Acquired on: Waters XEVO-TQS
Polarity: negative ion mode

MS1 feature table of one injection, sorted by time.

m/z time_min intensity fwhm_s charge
179.382 6.50 2.3e6 21 -
128.101 6.50 1.5e6 16 -
310.877 6.54 7.2e6 111 -
311.133 6.54 6.4e6 69 -
164.722 6.54 4.8e6 21 -
127.973 6.54 2.6e6 29 -
172.916 6.54 2.2e6 42 -
478.339 6.54 2.0e6 24 -
326.177 6.54 2.0e6 34 -
116.320 6.54 1.7e6 26 -
223.301 6.54 1.6e6 32 -
477.827 6.54 1.4e6 21 -
165.298 6.54 1.3e6 18 -
284.246 6.59 2.1e6 47 -
256.270 6.59 1.9e6 21 -
449.661 6.59 1.6e6 21 -
204.799 6.59 1.6e6 34 -
295.513 6.59 1.6e6 11 -
296.218 6.63 3.3e6 21 -
311.582 6.63 3.0e6 13 -
312.030 6.63 2.9e6 40 -
451.070 6.63 2.4e6 13 -
125.348 6.63 2.4e6 148 -
119.073 6.63 1.5e6 26 -
215.170 6.68 1.0e7 13 -
213.377 6.68 8.6e6 8 -
450.558 6.68 7.3e6 11 -
450.622 6.68 6.4e6 13 -
450.686 6.68 5.6e6 26 -
215.298 6.68 5.1e6 11 -
451.006 6.68 4.7e6 16 -
450.814 6.68 4.4e6 24 -
450.494 6.68 4.4e6 13 -
450.366 6.68 4.1e6 42 -
450.878 6.68 4.0e6 11 -
450.430 6.68 4.0e6 21 -
451.198 6.68 3.3e6 18 -
216.258 6.68 3.2e6 16 -
128.037 6.68 1.9e6 26 -
61.451 6.68 1.8e6 42 -
